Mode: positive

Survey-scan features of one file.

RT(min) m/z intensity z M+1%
17.18 742.540 9.7e1 - -
17.19 764.540 6.3e2 1 39
17.19 685.440 5.9e2 1 47
17.19 701.417 8.5e1 - -
17.20 708.514 5.1e2 1 51
17.20 680.485 8.1e1 - -
17.31 618.597 8.2e1 - -
17.32 604.580 7.7e1 - -
17.32 608.614 7.6e1 - -
17.33 770.589 1.5e2 1 47
17.34 775.539 5.4e2 1 47
17.34 592.584 8.0e1 - -
17.38 939.611 8.3e1 1 60
17.38 592.578 8.0e1 - -
17.39 552.551 7.4e1 - -
17.39 594.600 7.7e1 - -
17.41 606.600 7.2e1 1 54
17.45 797.523 5.1e3 1 45
17.45 792.566 1.8e3 1 49
17.45 771.471 7.0e2 1 47
17.45 731.440 5.3e2 1 43
17.45 613.489 4.6e2 1 47
17.45 691.409 4.1e2 1 46
17.45 813.498 4.0e2 1 52
17.45 806.584 3.9e2 1 59
17.45 1572.059 3.3e2 1 106
17.45 753.407 2.1e2 - -
17.45 766.509 1.9e2 1 51
17.45 865.514 1.4e2 1 59
17.45 820.600 1.3e2 1 52
17.45 787.449 9.4e1 - -
17.45 707.404 8.8e1 - -
17.45 862.611 8.5e1 - -
17.46 753.412 2.2e2 - -
17.46 833.472 1.0e2 - -
17.46 904.522 7.2e1 - -
17.46 648.639 7.1e1 - -
17.46 725.417 6.6e1 - -
17.47 564.553 6.9e1 - -
17.49 608.615 6.7e1 - -
17.50 636.644 7.0e1 - -
17.53 620.611 7.9e1 - -
17.53 592.586 6.9e1 - -
17.54 622.629 7.8e1 - -
17.54 608.609 7.4e1 - -
17.56 566.571 7.2e1 - -
17.59 620.610 7.0e1 - -
17.60 144.983 4.0e2 - -
17.61 429.376 4.6e2 1 40
17.62 467.110 1.2e2 - -
17.64 226.956 7.7e1 - -
17.67 965.622 8.3e1 1 53
17.67 618.598 7.0e1 - -
17.67 578.567 7.0e1 - -
17.67 650.652 7.3e1 - -
17.67 634.624 7.2e1 - -
17.69 608.610 7.0e1 - -
17.70 965.636 6.7e1 1 58
17.72 582.601 6.9e1 - -
17.72 636.645 6.7e1 - -
17.73 580.584 7.7e1 - -
17.75 634.622 8.1e1 - -
17.75 592.580 7.7e1 - -
17.75 648.648 7.2e1 - -
17.75 566.572 6.5e1 - -
17.76 604.580 6.9e1 - -
17.77 606.595 8.3e1 - -
17.79 146.983 2.7e2 - -
17.80 486.825 4.5e2 - -
17.80 527.853 2.1e2 1 41
17.81 112.016 7.8e2 - -
17.81 490.820 6.6e2 - -
17.81 449.796 4.4e2 - -
17.81 453.793 4.3e2 - -
17.81 467.806 1.8e2 - -
17.81 445.804 1.7e2 - -
17.81 492.817 1.4e2 - -
17.81 190.986 1.1e2 - -
17.81 484.830 9.9e1 - -
17.82 143.964 3.1e2 - -
17.82 151.955 2.4e2 - -
17.82 153.954 2.0e2 - -
17.82 223.994 1.4e2 - -
17.82 142.998 1.0e2 - -
17.82 102.510 8.5e1 - -
17.82 780.569 7.1e1 - -
17.83 299.893 2.2e2 - -
17.83 141.001 1.2e2 - -
17.83 243.890 1.2e2 - -
17.83 270.891 1.0e2 - -
17.83 165.989 7.1e1 - -
17.86 282.917 1.1e2 - -
17.87 241.886 4.1e2 1 27
17.88 213.894 7.6e1 - -
17.89 172.962 1.4e2 - -
17.89 131.935 1.0e2 - -
17.90 199.983 8.1e1 - -
17.90 275.890 6.7e1 - -
17.92 128.955 1.8e2 - -
17.93 158.963 4.6e2 - -
